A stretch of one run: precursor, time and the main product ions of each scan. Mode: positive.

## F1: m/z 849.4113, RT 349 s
(849.4109 5%)|(433.2064 5%)|(389.1801 10%)|(345.1541 4%)
(227.1275 5%)|(218.1103 3%)|(217.1069 28%)|(199.0963 3%)
(183.1014 2%)|(174.0842 4%)|(173.0808 44%)|(156.0735 9%)
(155.0702 100%)|(129.0547 7%)|(127.0754 4%)|(111.0443 27%)
(101.0601 5%)|(83.0497 9%)

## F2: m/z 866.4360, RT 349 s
(850.4138 8%)|(849.4104 14%)|(433.2065 6%)|(389.1801 10%)
(345.1540 4%)|(227.1276 5%)|(218.1101 4%)|(217.1068 30%)
(199.0964 3%)|(174.0841 4%)|(173.0808 44%)|(156.0734 10%)
(155.0701 100%)|(129.0547 7%)|(127.0754 4%)|(111.0443 24%)
(101.0601 5%)|(83.0497 7%)

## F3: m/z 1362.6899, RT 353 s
(433.2062 5%)|(389.1801 5%)|(261.1328 6%)|(217.1068 22%)
(199.0963 5%)|(181.0857 3%)|(173.0807 28%)|(156.0734 7%)
(155.0701 100%)|(137.0596 5%)|(133.0859 4%)|(129.0546 5%)
(127.0755 4%)|(111.0443 16%)|(109.0650 3%)|(101.0600 2%)
(89.0602 7%)|(83.0497 6%)

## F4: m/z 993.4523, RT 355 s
(605.2795 3%)|(433.2063 3%)|(389.1800 10%)|(345.1539 3%)
(261.1327 2%)|(218.1101 3%)|(217.1068 26%)|(199.0962 3%)
(174.0840 3%)|(173.0807 40%)|(156.0734 8%)|(155.0701 100%)
(129.0546 5%)|(127.0754 5%)|(113.0598 2%)|(111.0442 18%)
(101.0600 3%)|(83.0496 8%)

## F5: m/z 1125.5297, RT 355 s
(433.2061 4%)|(389.1798 4%)|(261.1328 4%)|(218.1101 2%)
(217.1067 20%)|(199.0962 3%)|(173.0807 22%)|(156.0733 7%)
(155.0701 100%)|(137.0596 2%)|(129.0546 4%)|(127.0753 4%)
(113.0598 2%)|(111.0442 16%)|(83.0496 7%)

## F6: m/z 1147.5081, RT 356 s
(1147.5125 100%)|(983.2972 2%)|(966.0563 2%)|(927.0215 2%)
(362.0587 2%)|(357.1649 2%)|(257.0910 2%)|(220.0820 2%)
(219.0805 9%)|(218.1134 2%)|(217.1104 14%)|(174.0864 3%)
(173.0806 13%)|(156.0758 8%)|(155.0702 48%)|(129.0559 2%)
(111.0454 10%)|(83.0501 2%)

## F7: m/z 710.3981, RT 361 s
(237.0793 7%)|(225.0426 6%)|(221.0656 5%)|(217.1069 12%)
(208.1015 7%)|(195.0503 16%)|(191.0732 5%)|(173.0807 11%)
(155.0701 36%)|(147.1014 27%)|(147.0471 9%)|(133.0877 5%)
(111.0443 8%)|(104.0790 5%)|(103.0757 100%)|(95.0173 4%)
(89.0602 11%)|(87.0454 4%)

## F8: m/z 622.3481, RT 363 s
(605.2792 6%)|(265.0915 5%)|(237.0788 7%)|(225.0425 8%)
(221.0657 9%)|(217.1068 11%)|(195.0502 25%)|(183.0502 9%)
(173.0808 9%)|(169.0346 6%)|(155.0701 27%)|(147.1014 27%)
(147.0471 7%)|(133.0859 4%)|(111.0443 6%)|(104.0802 5%)
(103.0757 100%)|(89.0601 8%)

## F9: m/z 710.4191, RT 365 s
(441.2379 5%)|(398.2148 25%)|(397.2116 80%)|(342.2200 8%)
(341.2164 42%)|(219.0761 19%)|(217.1066 6%)|(208.1015 4%)
(177.1118 11%)|(173.0807 8%)|(155.0701 26%)|(147.1014 38%)
(133.0859 36%)|(123.0805 10%)|(111.0442 6%)|(104.0790 5%)
(103.0757 100%)|(89.0601 47%)

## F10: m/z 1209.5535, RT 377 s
(605.2798 2%)|(433.2075 4%)|(389.1802 8%)|(345.1530 3%)
(218.1140 2%)|(217.1068 24%)|(199.0962 4%)|(174.0841 3%)
(173.0807 33%)|(156.0734 8%)|(155.0701 100%)|(129.0546 5%)
(127.0753 5%)|(113.0599 2%)|(111.0442 18%)|(101.0600 3%)
(83.0496 8%)

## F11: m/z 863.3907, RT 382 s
(433.2070 7%)|(389.1800 5%)|(261.1332 3%)|(219.0764 2%)
(218.1101 3%)|(217.1068 24%)|(199.0966 3%)|(173.0807 24%)
(156.0735 10%)|(155.0702 100%)|(149.0728 2%)|(129.0547 5%)
(127.0755 5%)|(111.0443 21%)|(103.0757 11%)|(101.0612 3%)
(89.0611 3%)|(83.0497 8%)

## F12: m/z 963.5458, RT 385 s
(495.2726 3%)|(494.2699 32%)|(493.2668 100%)|(394.1811 12%)
(393.1779 52%)|(350.1911 3%)|(349.1881 15%)|(217.1069 3%)
(173.0806 3%)|(155.0701 12%)

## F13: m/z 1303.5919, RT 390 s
(1303.5918 100%)|(1215.5112 2%)|(1204.8959 2%)|(1196.5005 2%)
(858.0468 2%)|(808.9230 2%)|(245.0380 2%)|(173.0818 4%)
(156.0747 2%)|(155.0699 16%)|(111.0449 3%)

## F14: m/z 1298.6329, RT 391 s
(433.2063 5%)|(389.1797 5%)|(345.1542 2%)|(261.1327 2%)
(227.1274 3%)|(217.1068 21%)|(199.0963 3%)|(174.0840 3%)
(173.0807 31%)|(156.0734 8%)|(155.0701 100%)|(129.0546 7%)
(127.0754 5%)|(113.0600 2%)|(111.0443 20%)|(101.0600 3%)
(83.0496 8%)

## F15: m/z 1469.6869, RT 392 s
(433.2064 4%)|(389.1802 5%)|(261.1328 2%)|(217.1068 20%)
(199.0963 3%)|(173.0807 24%)|(156.0734 6%)|(155.0701 100%)
(129.0546 5%)|(127.0754 5%)|(113.0598 3%)|(111.0442 17%)
(101.0600 2%)|(83.0496 8%)

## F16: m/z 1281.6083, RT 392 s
(433.2056 4%)|(389.1803 7%)|(345.1535 2%)|(285.0097 4%)
(227.1270 3%)|(217.1068 24%)|(199.0962 3%)|(174.0841 2%)
(173.0807 33%)|(156.0734 8%)|(155.0701 100%)|(129.0546 8%)
(127.0754 5%)|(111.0443 22%)|(103.0757 7%)|(101.0600 4%)
(83.0496 8%)

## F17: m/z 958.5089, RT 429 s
(309.0457 7%)|(303.0188 5%)|(301.0405 5%)|(299.0437 7%)
(298.0464 26%)|(297.0457 100%)|(286.0102 7%)|(285.0452 5%)
(285.0093 28%)|(284.0304 6%)|(283.0301 24%)|(268.9775 7%)
(173.0809 5%)|(155.0702 16%)|(147.1015 15%)|(133.0858 5%)
(103.0757 82%)|(89.0602 9%)

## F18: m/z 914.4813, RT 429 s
(341.0718 5%)|(301.0406 5%)|(299.0435 8%)|(298.0461 27%)
(297.0457 100%)|(286.0099 5%)|(285.0095 22%)|(284.0302 5%)
(283.0300 19%)|(268.9777 6%)|(217.1069 9%)|(173.0807 10%)
(155.0702 36%)|(147.1015 17%)|(147.0471 6%)|(111.0443 10%)
(103.0757 88%)|(89.0602 9%)

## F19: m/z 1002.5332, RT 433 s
(303.0188 6%)|(301.0407 6%)|(299.0436 7%)|(298.0462 25%)
(297.0456 93%)|(286.0099 7%)|(285.0092 29%)|(283.0300 24%)
(268.9780 7%)|(217.1069 7%)|(173.0807 8%)|(155.0701 28%)
(147.1014 19%)|(147.0472 7%)|(133.0858 6%)|(111.0443 8%)
(103.0757 100%)|(89.0602 10%)

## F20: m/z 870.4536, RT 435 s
(341.0715 5%)|(309.0452 5%)|(301.0403 6%)|(299.0432 9%)
(298.0461 28%)|(297.0456 100%)|(286.0096 5%)|(285.0091 19%)
(284.0303 4%)|(283.0300 18%)|(268.9777 4%)|(155.0701 9%)
(147.1015 16%)|(147.0471 5%)|(133.0858 5%)|(104.0791 4%)
(103.0757 82%)|(89.0602 10%)

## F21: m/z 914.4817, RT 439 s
(341.0726 4%)|(309.0448 4%)|(303.0190 4%)|(301.0406 7%)
(299.0429 9%)|(298.0462 27%)|(297.0456 100%)|(286.0099 6%)
(285.0088 22%)|(284.0305 5%)|(283.0301 21%)|(268.9776 5%)
(155.0701 9%)|(147.1014 17%)|(147.0470 6%)|(133.0857 4%)
(103.0757 89%)|(89.0602 8%)

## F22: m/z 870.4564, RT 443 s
(299.0433 8%)|(298.0461 29%)|(297.0456 100%)|(285.0091 20%)
(284.0304 5%)|(283.0300 18%)|(217.1068 10%)|(208.1013 5%)
(173.0807 10%)|(155.0701 48%)|(147.1014 17%)|(147.0470 6%)
(133.0857 5%)|(111.0442 12%)|(104.0790 5%)|(103.0757 88%)
(89.0602 8%)|(83.0496 5%)

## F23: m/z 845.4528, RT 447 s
(845.4529 100%)|(359.0352 1%)|(344.9822 1%)|(281.2475 1%)
(217.1073 1%)|(195.0528 1%)|(173.0810 1%)|(155.0700 3%)
(147.1035 4%)|(147.0491 2%)|(133.0858 2%)|(111.0456 1%)
(104.0803 1%)|(103.0757 21%)|(95.0163 2%)|(91.0588 1%)
(89.0602 3%)|(87.0455 1%)

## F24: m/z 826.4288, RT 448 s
(341.0722 5%)|(301.0409 5%)|(299.0427 9%)|(298.0462 28%)
(297.0457 100%)|(286.0093 5%)|(285.0449 4%)|(285.0093 16%)
(284.0308 5%)|(283.0300 17%)|(155.0701 5%)|(147.1015 19%)
(147.0470 6%)|(133.0859 6%)|(104.0790 5%)|(103.0757 95%)
(95.0163 5%)|(89.0602 8%)

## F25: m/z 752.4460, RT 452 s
(752.4446 6%)|(251.1126 4%)|(240.0953 8%)|(239.0946 33%)
(221.0840 8%)|(207.0865 6%)|(191.0731 5%)|(181.0707 3%)
(159.1015 4%)|(147.1014 26%)|(147.0471 12%)|(133.0859 6%)
(117.0911 4%)|(115.0755 5%)|(104.0789 5%)|(103.0757 100%)
(89.0602 11%)|(87.0445 4%)

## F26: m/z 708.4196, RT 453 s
(708.4199 7%)|(251.1127 5%)|(240.0952 6%)|(239.0947 25%)
(221.0840 6%)|(207.0866 5%)|(191.0732 4%)|(159.1015 4%)
(147.1015 25%)|(147.0471 11%)|(133.0860 6%)|(115.0756 4%)
(104.0790 5%)|(103.0757 100%)|(95.0163 3%)|(91.0579 4%)
(89.0602 10%)|(87.0445 4%)

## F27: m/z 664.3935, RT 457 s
(664.3930 6%)|(251.1124 5%)|(240.0951 6%)|(239.0945 26%)
(221.0839 5%)|(207.0865 6%)|(191.0731 5%)|(181.0708 4%)
(159.1014 3%)|(147.1013 22%)|(147.0470 12%)|(133.0858 4%)
(117.0910 3%)|(115.0755 4%)|(104.0789 5%)|(103.0756 100%)
(89.0601 8%)|(87.0445 3%)

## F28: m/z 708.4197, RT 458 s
(708.4198 7%)|(251.1127 6%)|(240.0953 6%)|(239.0947 27%)
(221.0840 6%)|(207.0865 6%)|(191.0732 5%)|(181.0708 3%)
(159.1015 5%)|(147.1015 26%)|(147.0471 13%)|(133.0859 6%)
(117.0912 3%)|(115.0756 5%)|(104.0790 5%)|(103.0757 100%)
(89.0602 9%)|(87.0445 3%)

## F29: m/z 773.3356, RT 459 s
(773.3400 100%)|(415.0385 1%)|(359.0266 1%)|(344.9764 2%)
(304.0576 1%)|(303.0627 5%)|(302.0595 4%)|(301.0593 3%)
(155.0722 2%)|(147.1014 6%)|(147.0471 2%)|(133.0860 3%)
(104.0803 2%)|(103.0757 27%)|(95.0163 2%)|(91.0578 2%)
(89.0601 5%)|(87.0446 1%)

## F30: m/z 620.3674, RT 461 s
(620.3669 7%)|(263.1119 3%)|(251.1126 9%)|(240.0952 5%)
(239.0947 23%)|(221.0841 5%)|(207.0865 10%)|(191.0731 5%)
(181.0710 6%)|(159.1015 4%)|(147.1015 27%)|(147.0471 11%)
(133.0859 3%)|(115.0755 4%)|(104.0789 5%)|(103.0757 100%)
(89.0602 6%)|(87.0445 3%)

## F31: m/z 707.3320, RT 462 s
(301.0590 9%)|(300.0618 29%)|(299.0613 100%)|(283.0288 6%)
(282.0504 2%)|(281.0502 7%)|(239.0946 18%)|(221.0837 4%)
(147.1014 16%)|(147.0471 5%)|(133.0859 9%)|(117.0911 2%)
(104.0789 3%)|(103.0757 64%)|(95.0162 2%)|(91.0579 2%)
(89.0602 14%)|(87.0445 3%)

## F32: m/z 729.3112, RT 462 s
(729.3135 100%)|(359.0273 1%)|(304.0573 1%)|(303.0564 6%)
(302.0594 4%)|(301.0591 4%)|(300.0617 1%)|(155.0699 2%)
(147.1014 4%)|(147.0469 2%)|(133.0859 2%)|(117.0911 1%)
(104.0801 1%)|(103.0757 22%)|(95.0163 2%)|(91.0580 1%)
(89.0601 4%)|(87.0453 1%)

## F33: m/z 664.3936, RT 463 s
(664.3937 7%)|(301.0590 4%)|(300.0617 6%)|(299.0612 9%)
(251.1125 4%)|(240.0955 5%)|(239.0946 24%)|(221.0840 6%)
(207.0865 6%)|(191.0729 5%)|(159.1015 4%)|(147.1014 24%)
(147.0471 13%)|(133.0859 6%)|(115.0755 5%)|(104.0790 6%)
(103.0757 100%)|(89.0602 9%)

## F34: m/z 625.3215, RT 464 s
(625.3221 100%)|(371.0645 1%)|(359.0282 2%)|(299.0605 1%)
(285.0093 1%)|(225.0425 1%)|(191.0738 1%)|(147.1014 3%)
(147.0470 3%)|(145.0674 1%)|(133.0858 2%)|(104.0791 1%)
(103.0756 15%)|(95.0163 1%)|(91.0578 1%)|(89.0601 3%)
(87.0445 1%)

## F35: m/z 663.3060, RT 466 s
(301.0589 11%)|(300.0617 30%)|(299.0612 100%)|(283.0286 6%)
(282.0502 2%)|(281.0501 7%)|(240.0951 2%)|(239.0945 23%)
(221.0838 5%)|(147.1014 15%)|(147.0470 5%)|(133.0858 8%)
(104.0790 3%)|(103.0756 59%)|(95.0163 2%)|(91.0578 3%)
(89.0601 13%)|(87.0445 2%)

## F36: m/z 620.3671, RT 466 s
(620.3678 7%)|(301.0587 4%)|(300.0622 5%)|(299.0613 7%)
(251.1125 9%)|(240.0953 5%)|(239.0946 20%)|(221.0840 5%)
(207.0865 9%)|(191.0731 5%)|(181.0709 5%)|(147.1014 28%)
(147.0471 11%)|(133.0859 5%)|(115.0756 4%)|(104.0790 5%)
(103.0757 100%)|(89.0602 8%)

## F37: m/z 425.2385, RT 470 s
(251.1171 3%)|(225.0428 3%)|(208.0882 3%)|(207.0866 15%)
(182.0748 3%)|(181.0709 23%)|(169.0344 3%)|(167.0553 7%)
(163.0627 8%)|(149.0449 3%)|(147.1015 14%)|(147.0473 3%)
(104.0803 5%)|(103.0757 100%)|(95.0164 3%)|(89.0611 3%)
(87.0454 2%)

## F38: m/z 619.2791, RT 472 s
(619.2875 4%)|(309.2785 3%)|(301.0589 11%)|(300.0619 32%)
(299.0612 100%)|(283.0285 7%)|(281.0507 7%)|(240.0956 4%)
(239.0946 37%)|(221.0840 8%)|(147.1014 17%)|(147.0470 8%)
(133.0859 8%)|(104.0790 3%)|(103.0757 70%)|(95.0163 4%)
(91.0578 6%)|(89.0601 15%)

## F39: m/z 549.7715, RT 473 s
(452.2959 30%)|(451.2926 47%)|(359.0277 10%)|(357.0488 5%)
(299.0617 6%)|(285.0091 14%)|(225.0423 9%)|(191.0733 7%)
(189.0938 6%)|(147.1014 17%)|(147.0470 24%)|(145.0678 10%)
(133.0858 10%)|(104.0789 6%)|(103.0757 100%)|(95.0162 19%)
(91.0578 22%)|(89.0601 19%)

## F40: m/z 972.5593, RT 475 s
(263.1127 2%)|(251.1123 7%)|(225.0425 8%)|(207.0864 11%)
(191.0727 3%)|(181.0708 8%)|(167.0553 2%)|(163.0602 3%)
(159.1013 3%)|(147.1013 26%)|(147.0470 5%)|(115.0754 3%)
(104.0789 5%)|(103.0756 100%)|(95.0163 2%)|(89.0600 3%)
(87.0444 2%)

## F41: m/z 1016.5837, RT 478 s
(312.0979 3%)|(311.0976 8%)|(251.1131 3%)|(227.0218 4%)
(226.0429 3%)|(225.0426 14%)|(207.0866 5%)|(191.0732 3%)
(181.0707 4%)|(147.1014 23%)|(147.0472 5%)|(133.0876 3%)
(104.0802 5%)|(103.0757 100%)|(95.0163 4%)|(91.0578 5%)
(89.0611 4%)|(87.0454 3%)

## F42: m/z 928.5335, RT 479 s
(251.1126 7%)|(225.0427 8%)|(207.0865 10%)|(191.0730 2%)
(181.0709 8%)|(167.0554 2%)|(163.0601 3%)|(147.1014 26%)
(147.0471 4%)|(115.0754 2%)|(104.0789 5%)|(103.0757 100%)
(89.0601 3%)|(87.0445 2%)

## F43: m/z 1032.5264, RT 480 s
(383.0645 6%)|(373.0622 5%)|(372.0650 15%)|(371.0643 46%)
(360.0291 3%)|(359.0281 12%)|(285.0093 7%)|(282.9944 3%)
(147.1014 20%)|(147.0470 5%)|(133.0874 4%)|(133.0697 5%)
(107.0526 11%)|(104.0802 5%)|(103.0757 100%)|(95.0163 5%)
(91.0578 10%)|(89.0602 8%)

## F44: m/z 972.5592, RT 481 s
(371.0643 2%)|(311.0978 7%)|(251.1121 3%)|(227.0213 3%)
(225.0425 12%)|(207.0864 6%)|(191.0729 2%)|(181.0709 4%)
(147.1013 24%)|(147.0470 5%)|(115.0768 3%)|(107.0527 2%)
(104.0789 4%)|(103.0756 100%)|(95.0162 2%)|(91.0578 3%)
(89.0601 4%)|(87.0445 2%)

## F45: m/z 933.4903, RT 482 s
(933.4864 98%)|(447.3479 2%)|(359.0275 2%)|(344.9774 3%)
(225.0428 3%)|(212.0464 6%)|(181.0711 2%)|(155.0700 4%)
(148.1049 2%)|(147.1014 22%)|(147.0472 8%)|(133.0859 6%)
(117.0911 4%)|(104.0789 7%)|(103.0757 100%)|(95.0162 8%)
(89.0601 12%)|(87.0444 5%)

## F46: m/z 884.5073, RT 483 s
(307.2624 2%)|(251.1124 6%)|(225.0425 7%)|(207.0864 11%)
(181.0709 7%)|(163.0603 3%)|(155.0699 2%)|(147.1014 27%)
(147.0471 3%)|(133.0860 2%)|(104.0789 5%)|(103.0757 100%)
(89.0601 4%)|(87.0445 2%)

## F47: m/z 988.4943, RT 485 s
(383.0648 5%)|(373.0626 5%)|(372.0647 17%)|(371.0644 50%)
(359.0276 11%)|(285.0093 7%)|(225.0427 4%)|(147.1014 21%)
(147.0472 6%)|(133.0877 5%)|(133.0681 5%)|(107.0526 13%)
(104.0803 5%)|(103.0757 100%)|(95.0163 5%)|(91.0578 10%)
(89.0611 7%)|(87.0454 4%)

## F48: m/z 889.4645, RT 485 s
(889.4606 100%)|(447.3476 1%)|(344.9790 2%)|(285.0103 2%)
(225.0420 3%)|(212.0471 5%)|(155.0698 3%)|(147.1014 14%)
(147.0472 5%)|(133.0861 5%)|(117.0912 2%)|(104.0791 4%)
(103.0757 68%)|(95.0162 5%)|(91.0578 2%)|(89.0602 7%)
(87.0446 3%)

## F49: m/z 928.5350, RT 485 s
(371.0636 2%)|(311.0977 6%)|(251.1124 3%)|(227.0252 3%)
(225.0426 10%)|(207.0865 5%)|(191.0734 2%)|(181.0708 3%)
(147.1014 22%)|(147.0471 5%)|(133.0859 2%)|(115.0756 2%)
(107.0525 2%)|(104.0802 5%)|(103.0757 100%)|(95.0163 2%)
(91.0578 3%)|(89.0601 4%)

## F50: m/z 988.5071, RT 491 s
(383.0643 4%)|(373.0638 5%)|(372.0649 17%)|(371.0643 43%)
(360.0279 3%)|(359.0277 9%)|(285.0092 6%)|(225.0431 3%)
(195.0501 3%)|(147.1015 19%)|(147.0471 6%)|(133.0859 4%)
(107.0526 8%)|(104.0789 5%)|(103.0757 100%)|(95.0164 5%)
(91.0578 10%)|(89.0602 8%)

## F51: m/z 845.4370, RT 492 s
(845.4340 100%)|(359.0253 3%)|(285.0100 3%)|(225.0428 3%)
(219.0766 2%)|(212.0478 2%)|(177.1124 2%)|(155.0702 4%)
(147.1015 16%)|(147.0471 6%)|(133.0861 6%)|(117.0912 3%)
(104.0791 5%)|(103.0757 77%)|(95.0162 6%)|(91.0577 3%)
(89.0602 11%)|(87.0446 3%)

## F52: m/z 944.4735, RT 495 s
(383.0641 4%)|(373.0632 5%)|(372.0651 17%)|(371.0643 49%)
(359.0277 8%)|(285.0096 7%)|(270.3149 6%)|(225.0427 3%)
(147.1014 18%)|(147.0470 6%)|(133.0858 4%)|(107.0526 8%)
(104.0789 5%)|(103.0757 100%)|(95.0162 5%)|(91.0578 11%)
(89.0601 6%)|(87.0446 4%)

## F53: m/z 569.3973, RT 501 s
(569.3960 100%)|(454.3124 3%)|(453.3079 8%)|(410.3221 1%)
(409.3182 3%)|(299.0672 1%)|(285.0152 1%)|(227.0258 1%)
(225.0468 1%)|(157.0858 1%)|(147.1036 3%)|(147.0493 3%)
(145.0701 1%)|(133.0878 2%)|(103.0770 18%)|(95.0175 2%)
(91.0589 2%)|(89.0612 3%)

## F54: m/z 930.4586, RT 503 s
(374.0809 5%)|(373.0800 14%)|(357.0677 11%)|(356.0701 34%)
(355.0695 100%)|(303.0198 8%)|(287.0067 4%)|(286.0098 11%)
(285.0093 53%)|(268.9779 9%)|(147.1014 22%)|(147.0471 4%)
(133.0859 9%)|(117.0912 4%)|(104.0791 4%)|(103.0757 78%)
(91.0578 41%)|(89.0602 15%)

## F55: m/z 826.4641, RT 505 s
(826.4630 5%)|(249.0789 4%)|(237.0788 6%)|(227.0219 5%)
(226.0430 6%)|(225.0426 32%)|(191.0731 4%)|(159.1014 4%)
(147.1014 27%)|(147.0471 11%)|(133.0859 6%)|(117.0911 5%)
(115.0755 4%)|(104.0789 5%)|(103.0757 100%)|(91.0578 4%)
(89.0601 10%)|(87.0445 5%)

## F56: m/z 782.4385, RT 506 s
(782.4382 5%)|(249.0789 3%)|(237.0788 6%)|(227.0221 5%)
(226.0431 5%)|(225.0426 28%)|(191.0732 4%)|(159.1014 3%)
(147.1014 23%)|(147.0471 10%)|(133.0859 5%)|(115.0755 3%)
(104.0789 5%)|(103.0757 100%)|(95.0163 3%)|(91.0578 6%)
(89.0601 9%)|(87.0446 4%)

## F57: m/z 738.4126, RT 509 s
(738.4109 5%)|(255.0894 4%)|(249.0791 3%)|(237.0788 9%)
(227.0221 4%)|(226.0430 5%)|(225.0427 28%)|(191.0732 4%)
(147.1014 23%)|(147.0471 11%)|(133.0858 5%)|(115.0755 4%)
(104.0789 5%)|(103.0757 100%)|(95.0163 4%)|(91.0578 5%)
(89.0602 8%)|(87.0445 3%)

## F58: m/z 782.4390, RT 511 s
(782.4380 5%)|(249.0789 4%)|(237.0788 7%)|(227.0217 5%)
(226.0430 6%)|(225.0426 30%)|(191.0731 5%)|(159.1014 4%)
(147.1014 22%)|(147.0471 12%)|(133.0858 5%)|(117.0911 4%)
(115.0755 4%)|(104.0790 5%)|(103.0757 100%)|(91.0578 6%)
(89.0602 9%)|(87.0446 4%)

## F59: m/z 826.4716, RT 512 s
(357.0675 4%)|(356.0699 6%)|(355.0692 10%)|(313.1133 4%)
(309.2779 5%)|(295.1033 4%)|(285.0092 6%)|(227.0250 6%)
(226.0470 6%)|(225.0426 31%)|(147.1014 25%)|(147.0471 9%)
(133.0858 8%)|(104.0802 6%)|(103.0757 100%)|(95.0163 6%)
(91.0578 11%)|(89.0601 14%)

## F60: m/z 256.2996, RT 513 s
(186.2219 5%)|(145.1803 10%)|(144.1768 100%)

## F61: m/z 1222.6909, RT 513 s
(299.0611 12%)|(251.1127 3%)|(237.0830 5%)|(225.0426 6%)
(207.0865 4%)|(191.0759 3%)|(181.0706 5%)|(167.0577 3%)
(147.1015 25%)|(147.0491 7%)|(133.0874 3%)|(117.0926 3%)
(115.0758 4%)|(104.0791 3%)|(103.0757 100%)|(95.0162 3%)
(89.0611 5%)|(87.0445 4%)

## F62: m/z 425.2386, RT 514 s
(385.2418 2%)|(225.0463 5%)|(208.0911 2%)|(207.0867 14%)
(182.0745 3%)|(181.0709 23%)|(169.0369 3%)|(167.0551 8%)
(163.0603 8%)|(149.0466 3%)|(147.1015 14%)|(147.0473 4%)
(115.0769 2%)|(104.0802 5%)|(103.0757 100%)|(95.0164 3%)
(89.0611 3%)|(87.0456 3%)

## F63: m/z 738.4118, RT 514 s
(738.4127 5%)|(255.0895 4%)|(249.0790 4%)|(237.0788 8%)
(227.0250 4%)|(226.0469 5%)|(225.0426 25%)|(191.0733 4%)
(159.1013 4%)|(147.1014 24%)|(147.0471 12%)|(133.0859 4%)
(115.0755 4%)|(104.0802 5%)|(103.0757 100%)|(91.0578 5%)
(89.0602 7%)|(87.0445 3%)

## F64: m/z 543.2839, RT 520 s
(309.2840 5%)|(299.0609 5%)|(281.1052 4%)|(255.0896 5%)
(249.0793 6%)|(238.0839 8%)|(237.0830 35%)|(225.0423 10%)
(223.0635 6%)|(195.0503 3%)|(147.1014 12%)|(147.0490 5%)
(104.0802 5%)|(103.0757 100%)|(95.0163 5%)|(91.0578 5%)
(89.0601 6%)|(87.0454 3%)

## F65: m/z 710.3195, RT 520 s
(374.0804 5%)|(373.0801 13%)|(357.0673 13%)|(356.0699 38%)
(355.0694 100%)|(310.2816 9%)|(309.2782 39%)|(303.0196 7%)
(287.0072 5%)|(286.0094 13%)|(285.0092 48%)|(268.9777 8%)
(147.1014 15%)|(147.0470 3%)|(133.0858 6%)|(103.0757 57%)
(91.0578 44%)|(89.0602 8%)

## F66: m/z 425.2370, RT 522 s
(251.1168 3%)|(225.0462 4%)|(207.0867 13%)|(195.0530 2%)
(182.0743 3%)|(181.0708 23%)|(169.0350 4%)|(167.0554 8%)
(163.0627 9%)|(159.1039 3%)|(149.0449 3%)|(147.1014 14%)
(147.0492 3%)|(104.0792 6%)|(103.0757 100%)|(95.0163 3%)
(89.0611 3%)|(87.0455 2%)

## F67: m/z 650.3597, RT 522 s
(309.2787 3%)|(281.1053 5%)|(255.0892 5%)|(251.1125 4%)
(237.0789 12%)|(226.0429 4%)|(225.0426 19%)|(207.0865 6%)
(195.0502 3%)|(181.0708 4%)|(147.1014 25%)|(147.0471 5%)
(133.0859 3%)|(115.0754 3%)|(104.0790 6%)|(103.0757 100%)
(91.0578 5%)|(89.0602 6%)

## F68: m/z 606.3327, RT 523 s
(281.1052 6%)|(255.0894 7%)|(251.1124 3%)|(249.0791 3%)
(238.0800 3%)|(237.0789 15%)|(226.0430 3%)|(225.0425 16%)
(207.0865 9%)|(181.0709 5%)|(147.1014 29%)|(147.0471 4%)
(133.0859 3%)|(123.0805 6%)|(104.0789 5%)|(103.0757 100%)
(91.0578 4%)|(89.0601 6%)

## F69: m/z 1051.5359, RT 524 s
(1051.5320 100%)|(344.9762 1%)|(299.0663 3%)|(225.0461 2%)
(147.1014 14%)|(147.0473 5%)|(133.0861 3%)|(117.0921 2%)
(104.0791 6%)|(103.0757 67%)|(95.0164 5%)|(89.0602 6%)
(87.0454 3%)

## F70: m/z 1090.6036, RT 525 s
(385.1176 3%)|(300.0619 4%)|(299.0613 15%)|(251.1124 3%)
(237.0790 5%)|(225.0426 4%)|(207.0869 4%)|(191.0733 2%)
(181.0710 5%)|(167.0556 4%)|(147.1015 24%)|(147.0472 6%)
(133.0860 3%)|(115.0757 2%)|(104.0790 4%)|(103.0757 100%)
(89.0602 5%)|(87.0446 3%)

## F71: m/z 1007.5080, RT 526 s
(1007.5060 100%)|(344.9782 2%)|(299.0625 2%)|(285.0094 2%)
(225.0420 4%)|(195.0505 2%)|(191.0737 2%)|(155.0704 2%)
(147.1014 16%)|(147.0471 6%)|(133.0861 3%)|(117.0909 2%)
(104.0791 4%)|(103.0757 73%)|(95.0162 6%)|(91.0577 2%)
(89.0601 7%)|(87.0445 3%)

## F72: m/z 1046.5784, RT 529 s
(385.1169 3%)|(300.0618 4%)|(299.0614 16%)|(237.0789 5%)
(225.0427 5%)|(207.0898 3%)|(181.0709 4%)|(167.0553 4%)
(147.1015 23%)|(147.0472 5%)|(133.0860 3%)|(115.0756 2%)
(104.0790 5%)|(103.0757 100%)|(95.0164 3%)|(91.0579 2%)
(89.0602 6%)|(87.0445 3%)

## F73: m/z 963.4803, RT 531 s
(963.4800 100%)|(299.0620 2%)|(285.0095 2%)|(225.0428 3%)
(191.0739 1%)|(167.0558 1%)|(147.1014 12%)|(147.0470 4%)
(145.0681 1%)|(133.0857 3%)|(117.0912 2%)|(104.0790 4%)
(103.0757 61%)|(95.0163 4%)|(91.0580 2%)|(89.0602 6%)
(87.0445 2%)

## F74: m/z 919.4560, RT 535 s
(919.4538 100%)|(359.0272 2%)|(299.0625 2%)|(285.0093 2%)
(225.0429 5%)|(191.0728 2%)|(177.1120 2%)|(167.0555 2%)
(147.1014 16%)|(147.0471 6%)|(133.0858 5%)|(117.0912 2%)
(104.0789 3%)|(103.0757 76%)|(95.0163 4%)|(91.0582 2%)
(89.0602 8%)|(87.0446 3%)

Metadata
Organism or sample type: Homo sapiens
Instrument: Q Exactive
Preparation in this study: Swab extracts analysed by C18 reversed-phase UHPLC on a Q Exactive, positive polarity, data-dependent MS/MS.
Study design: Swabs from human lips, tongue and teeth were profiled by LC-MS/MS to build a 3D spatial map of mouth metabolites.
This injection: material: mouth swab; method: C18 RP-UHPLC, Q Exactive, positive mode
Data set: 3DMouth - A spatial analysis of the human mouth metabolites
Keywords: Human, Swab, Mouth, Teeth
